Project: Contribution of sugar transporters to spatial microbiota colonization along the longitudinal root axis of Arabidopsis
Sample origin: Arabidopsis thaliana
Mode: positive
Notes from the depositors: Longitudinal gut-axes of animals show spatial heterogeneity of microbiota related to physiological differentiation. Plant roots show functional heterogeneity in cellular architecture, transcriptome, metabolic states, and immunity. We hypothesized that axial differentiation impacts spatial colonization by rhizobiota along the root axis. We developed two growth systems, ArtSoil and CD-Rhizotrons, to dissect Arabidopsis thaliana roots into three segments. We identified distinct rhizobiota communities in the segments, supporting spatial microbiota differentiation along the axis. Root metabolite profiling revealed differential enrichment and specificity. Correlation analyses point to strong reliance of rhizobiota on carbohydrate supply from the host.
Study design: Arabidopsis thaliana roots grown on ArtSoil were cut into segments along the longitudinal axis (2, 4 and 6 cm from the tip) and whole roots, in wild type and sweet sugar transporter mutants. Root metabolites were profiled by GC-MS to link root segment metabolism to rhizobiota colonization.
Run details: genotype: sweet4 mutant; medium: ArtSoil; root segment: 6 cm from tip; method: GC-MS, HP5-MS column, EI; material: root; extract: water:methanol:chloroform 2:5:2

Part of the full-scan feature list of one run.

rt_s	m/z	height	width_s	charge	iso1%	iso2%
318	129.0	2.6e3	2	-	-	-
318	116.0	3.7e3	2	-	-	-
318	62.0	2.2e3	4	-	-	-
318	118.0	1.6e4	2	-	-	-
318	91.0	1.2e4	2	-	-	-
318	90.0	1.0e4	1	-	-	-
318	100.0	8.9e3	1	-	-	-
318	96.9	4.6e3	1	-	-	-
318	112.0	4.3e3	1	-	-	-
318	92.0	3.8e3	1	-	-	-
318	198.0	3.4e3	1	-	-	-
319	228.0	2.0e3	1	-	-	-
320	105.0	5.9e3	3	-	-	-
320	157.0	1.6e4	1	-	-	-
320	119.1	1.5e4	1	-	-	-
320	104.0	1.3e4	2	-	-	-
320	216.0	1.1e4	1	1	17	5
320	123.0	1.0e4	1	-	-	-
320	125.0	9.5e3	1	-	-	-
320	156.0	8.2e3	1	-	-	-
320	137.0	8.0e3	1	1	12	-
320	61.0	6.4e3	2	-	-	-
320	96.0	6.2e3	2	-	-	-
320	87.0	6.1e3	2	-	-	-
320	231.0	4.6e3	1	1	21	5
320	111.0	2.7e3	2	-	-	-
320	83.0	2.5e3	2	-	-	-
320	177.1	1.2e4	1	1	17	8
320	124.0	4.8e3	1	-	-	-
320	102.0	3.5e3	3	-	-	-
320	181.0	2.6e3	1	1	17	-
322	133.0	1.5e4	3	-	-	-
322	101.0	5.1e3	9	-	-	-
322	115.0	3.9e3	4	-	-	-
322	66.9	3.4e3	2	-	-	-
323	207.0	1.3e4	2	1	23	12
323	248.9	7.5e3	1	1	25	-
323	251.0	3.4e3	2	1	26	19
323	265.0	1.3e4	1	1	22	19
323	205.0	9.6e3	1	1	22	-
323	159.1	6.6e3	2	-	-	-
323	175.0	6.5e3	1	1	21	-
323	189.0	4.8e3	1	1	21	-
323	177.0	2.3e3	1	-	-	-
323	262.1	6.1e3	1	-	-	-
324	139.9	2.9e3	2	-	-	-
324	160.0	9.9e3	1	1	15	7
326	93.0	3.4e3	2	-	-	-
326	216.0	4.0e3	1	-	-	-
327	89.0	8.2e3	1	-	-	-
327	146.1	5.1e3	19	-	-	-
327	119.0	4.2e3	2	-	-	-
327	144.0	4.4e3	7	-	-	-
328	121.1	2.5e3	1	1	14	-
329	84.1	6.8e3	2	-	-	-
329	99.1	6.3e3	1	-	-	-
329	142.1	5.9e3	2	-	-	-
329	98.1	4.9e3	2	-	-	-
329	112.1	2.7e3	2	-	-	-
330	110.9	2.2e3	2	-	-	-
330	155.0	1.2e4	1	1	19	7
330	81.0	1.1e4	1	1	11	-
330	170.0	2.6e3	1	-	-	-
330	235.1	3.5e3	1	-	-	-
331	160.9	2.8e3	1	1	21	-
331	117.1	1.2e4	2	-	-	-
332	89.0	5.3e3	3	-	-	-
333	83.0	2.9e3	3	-	-	-
333	128.0	8.4e3	2	-	-	-
336	116.0	1.9e3	2	-	-	-
336	144.0	1.8e3	2	-	-	-
337	157.0	2.8e3	1	-	-	-
337	129.0	2.7e3	2	-	-	-
337	248.9	2.8e3	1	1	23	-
337	176.0	2.2e3	2	-	-	-
337	265.0	3.8e3	1	1	25	26
338	85.1	1.4e4	1	-	-	-
338	98.1	3.8e3	1	-	-	-
338	84.1	7.2e3	2	-	-	-
339	104.0	1.3e4	1	-	-	-
339	89.0	1.3e4	2	-	-	-
339	90.0	2.0e3	2	-	-	-
339	119.0	9.3e3	1	-	-	-
339	204.0	2.1e3	1	-	-	-
342	84.1	4.4e3	2	-	-	-
342	99.1	3.3e3	1	-	-	-
342	160.0	3.1e3	1	1	20	-
343	155.0	5.3e3	1	-	-	-
343	137.0	3.2e3	2	-	-	-
343	167.0	6.5e3	1	1	21	11
343	163.0	4.8e3	1	1	19	13
343	220.0	4.0e3	1	-	-	-
343	274.0	3.2e3	1	1	19	-
343	212.0	2.8e3	1	-	-	-
344	70.1	1.2e4	2	-	-	-
344	113.1	8.9e3	2	1	14	-
344	112.1	5.2e3	1	-	-	-
345	129.0	4.7e3	3	-	-	-
346	99.1	7.1e3	1	-	-	-
346	87.1	4.4e3	2	-	-	-
